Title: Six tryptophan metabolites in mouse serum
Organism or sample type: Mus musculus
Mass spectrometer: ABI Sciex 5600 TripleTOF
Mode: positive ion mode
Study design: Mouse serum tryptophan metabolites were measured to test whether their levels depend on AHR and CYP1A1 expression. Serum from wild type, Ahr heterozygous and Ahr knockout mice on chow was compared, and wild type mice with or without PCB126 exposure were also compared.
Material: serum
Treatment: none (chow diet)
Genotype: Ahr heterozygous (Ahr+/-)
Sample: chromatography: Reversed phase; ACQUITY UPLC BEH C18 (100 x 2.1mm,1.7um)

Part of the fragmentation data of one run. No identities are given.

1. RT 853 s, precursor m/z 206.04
<peaks>
m/z 57.934 intensidad 34.2
m/z 73.028 intensidad 19.2
m/z 120.968 intensidad 49.4
m/z 123.081 intensidad 99.6
m/z 124.082 intensidad 100.0
</peaks>

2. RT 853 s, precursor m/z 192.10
<peaks>
m/z 119.047 intensidad 23.6
m/z 134.098 intensidad 100.0
</peaks>

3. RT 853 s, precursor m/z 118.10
<peaks>
m/z 58.064 intensidad 100.0
m/z 59.073 intensidad 26.4
m/z 59.929 intensidad 26.1
m/z 60.929 intensidad 1.2
m/z 61.928 intensidad 1.2
m/z 72.934 intensidad 7.2
m/z 76.933 intensidad 17.7
m/z 100.956 intensidad 4.6
</peaks>

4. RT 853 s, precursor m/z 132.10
<peaks>
m/z 55.934 intensidad 6.4
m/z 61.924 intensidad 4.5
m/z 62.928 intensidad 100.0
m/z 90.900 intensidad 8.1
m/z 103.952 intensidad 38.0
m/z 103.964 intensidad 8.7
</peaks>

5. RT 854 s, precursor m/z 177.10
<peaks>
m/z 65.037 intensidad 5.2
m/z 77.036 intensidad 16.8
m/z 91.058 intensidad 9.1
m/z 94.898 intensidad 53.7
m/z 100.955 intensidad 17.7
m/z 121.027 intensidad 14.1
m/z 128.065 intensidad 14.5
m/z 131.086 intensidad 11.0
m/z 135.925 intensidad 100.0
m/z 149.021 intensidad 86.4
</peaks>

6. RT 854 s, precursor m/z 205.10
<peaks>
m/z 119.083 intensidad 2.9
m/z 123.080 intensidad 100.0
m/z 131.081 intensidad 1.5
m/z 143.092 intensidad 1.6
m/z 149.021 intensidad 4.9
m/z 163.108 intensidad 8.5
m/z 187.142 intensidad 6.4
</peaks>

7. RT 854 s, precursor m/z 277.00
<peaks>
m/z 57.070 intensidad 9.6
m/z 131.084 intensidad 6.0
m/z 159.079 intensidad 5.4
m/z 159.113 intensidad 4.4
m/z 177.091 intensidad 3.8
m/z 179.106 intensidad 24.6
m/z 183.117 intensidad 4.5
m/z 217.155 intensidad 2.9
m/z 219.138 intensidad 6.9
m/z 235.167 intensidad 100.0
</peaks>

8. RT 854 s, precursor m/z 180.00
<peaks>
m/z 91.055 intensidad 45.9
m/z 108.079 intensidad 100.0
</peaks>

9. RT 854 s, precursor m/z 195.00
<peaks>
m/z 65.037 intensidad 6.1
m/z 77.038 intensidad 63.5
m/z 95.048 intensidad 83.9
m/z 95.084 intensidad 6.6
m/z 121.028 intensidad 71.9
m/z 121.105 intensidad 5.6
m/z 139.034 intensidad 19.9
m/z 149.057 intensidad 49.6
m/z 163.074 intensidad 29.1
m/z 167.068 intensidad 100.0
</peaks>

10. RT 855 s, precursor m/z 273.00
<peaks>
m/z 55.053 intensidad 10.7
m/z 128.061 intensidad 49.0
m/z 133.109 intensidad 100.0
m/z 147.117 intensidad 52.6
m/z 173.128 intensidad 38.0
</peaks>

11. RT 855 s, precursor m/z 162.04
<peaks>
m/z 70.064 intensidad 9.4
m/z 72.042 intensidad 5.7
m/z 73.027 intensidad 100.0
m/z 98.960 intensidad 9.0
m/z 116.068 intensidad 41.5
m/z 144.058 intensidad 8.1
m/z 145.087 intensidad 5.4
m/z 146.071 intensidad 2.7
m/z 146.098 intensidad 2.7
m/z 147.075 intensidad 10.9
</peaks>

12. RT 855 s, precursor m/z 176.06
<peaks>
m/z 76.929 intensidad 100.0
m/z 91.052 intensidad 72.5
m/z 120.087 intensidad 41.7
</peaks>
